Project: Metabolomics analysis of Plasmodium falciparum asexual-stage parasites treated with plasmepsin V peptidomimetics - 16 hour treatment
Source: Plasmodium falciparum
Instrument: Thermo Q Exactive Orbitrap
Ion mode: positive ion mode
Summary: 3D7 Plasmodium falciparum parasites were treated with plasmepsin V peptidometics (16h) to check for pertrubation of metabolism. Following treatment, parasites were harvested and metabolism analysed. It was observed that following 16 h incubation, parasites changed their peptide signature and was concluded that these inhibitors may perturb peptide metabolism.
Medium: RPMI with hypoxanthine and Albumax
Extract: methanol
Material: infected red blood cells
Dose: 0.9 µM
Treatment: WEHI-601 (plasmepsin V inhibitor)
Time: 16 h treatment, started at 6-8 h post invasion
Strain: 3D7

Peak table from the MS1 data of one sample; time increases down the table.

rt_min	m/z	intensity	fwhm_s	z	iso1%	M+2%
15.93	308.772	6.7e4	20	-	-	-
15.93	548.697	6.4e4	19	-	-	-
15.93	268.818	6.4e4	15	-	-	-
15.93	760.542	5.6e4	12	-	-	-
15.93	722.587	5.0e4	9	-	-	-
15.93	896.483	5.0e4	9	-	-	-
15.93	426.693	4.1e4	15	-	-	-
15.93	591.635	3.9e4	9	-	-	-
15.93	374.808	3.8e4	12	-	-	-
15.94	622.635	7.6e4	12	-	-	-
15.94	424.695	6.8e4	21	-	-	-
15.94	584.677	6.6e4	6	-	-	-
15.94	524.669	5.6e4	11	-	-	-
15.94	588.649	5.5e4	9	-	-	-
15.94	624.622	4.8e4	13	-	-	-
15.94	592.629	4.1e4	7	-	-	-
15.94	639.625	4.0e4	7	-	-	-
15.94	960.463	3.9e4	7	-	-	-
15.96	176.893	3.9e5	14	-	-	-
15.96	484.717	2.3e5	12	-	-	-
15.96	582.693	1.6e5	11	-	-	-
15.96	408.805	1.3e5	9	-	-	-
15.96	448.762	6.4e4	8	-	-	-
15.96	1028.437	5.3e4	7	-	-	-
15.96	641.615	5.2e4	8	-	-	-
15.96	776.552	5.2e4	9	-	-	-
15.96	227.199	5.0e4	7	-	-	-
15.96	856.543	4.9e4	8	-	-	-
15.96	546.736	4.7e4	8	-	-	-
15.96	720.612	4.5e4	10	-	-	-
15.97	312.827	2.2e5	10	-	-	-
15.97	272.872	2.1e5	10	-	-	-
15.97	544.738	1.7e5	9	-	-	-
15.97	350.782	1.3e5	14	-	-	-
15.97	620.648	1.2e5	11	-	-	-
15.97	388.740	7.1e4	18	-	-	-
15.97	658.604	6.7e4	11	-	-	-
15.97	472.322	6.1e4	6	-	-	-
15.97	370.849	6.0e4	9	-	-	-
15.97	892.509	5.9e4	7	-	-	-
15.97	642.713	5.9e4	5	-	-	-
15.97	584.687	5.5e4	10	-	-	-
15.97	854.555	5.5e4	8	-	-	-
15.97	552.682	5.2e4	4	-	-	-
15.97	689.610	5.2e4	8	-	-	-
15.97	932.457	5.1e4	8	-	-	-
15.97	572.656	4.8e4	6	-	-	-
15.97	796.530	4.5e4	6	-	-	-
15.97	990.485	4.1e4	7	-	-	-
15.97	741.572	4.0e4	10	-	-	-
15.97	844.519	4.0e4	10	1	84	-
15.97	590.639	3.7e4	11	-	-	-
15.99	446.761	3.7e5	10	-	-	-
15.99	386.740	2.2e5	17	-	-	-
15.99	680.669	1.1e5	10	-	-	-
15.99	522.672	9.5e4	15	-	-	-
15.99	756.578	8.9e4	10	1	53	64
15.99	250.118	8.5e4	440	-	-	-
15.99	340.302	8.3e4	63	-	-	-
15.99	486.717	8.0e4	10	-	-	-
15.99	718.624	7.5e4	10	-	-	-
15.99	690.598	5.6e4	15	1	60	-
15.99	894.496	5.4e4	13	-	-	-
15.99	640.622	4.5e4	10	-	-	-
15.99	298.993	4.5e4	8	-	-	-
15.99	660.599	4.1e4	9	-	-	-
16.01	506.782	1.1e5	8	-	-	-
16.01	659.600	5.0e4	8	-	-	-
16.01	450.740	4.7e4	6	-	-	-
16.01	222.112	4.6e4	11	-	-	-
16.01	302.565	4.5e4	8	-	-	-
16.01	196.878	3.9e4	10	-	-	-
16.01	778.644	3.7e4	8	-	-	-
16.02	824.534	6.1e4	22	1	72	-
16.02	862.497	4.4e4	11	-	-	-
16.04	930.466	4.8e4	10	-	-	-
16.04	430.125	4.5e4	9	-	-	-
16.04	621.644	4.0e4	10	-	-	-
16.04	654.622	3.9e4	10	-	-	-
16.05	104.070	1.2e5	29	-	-	-
16.05	820.560	5.5e4	6	-	-	-
16.05	828.518	4.7e4	4	-	-	-
16.05	794.536	3.9e4	10	-	-	-
16.07	822.543	6.4e4	17	-	-	-
16.07	298.096	6.0e4	26	-	-	-
16.07	200.076	5.2e4	8	-	-	-
16.07	858.520	5.0e4	14	-	-	-
16.07	130.966	4.7e4	5	-	-	-
16.07	523.670	4.1e4	11	-	-	-
16.09	340.188	9.1e4	6	-	-	-
16.09	447.067	8.5e4	13	-	-	-
16.09	453.235	5.5e4	3	-	-	-
16.09	212.060	5.1e4	7	-	-	-
16.09	212.074	4.6e4	15	-	-	-
16.09	1024.447	4.6e4	7	-	-	-
16.10	786.567	8.1e4	22	1	39	81
16.10	650.635	5.8e4	17	-	-	-
16.10	888.514	5.2e4	20	-	-	-
16.12	769.575	4.1e4	8	-	-	-
16.15	175.119	4.9e4	5	-	-	-
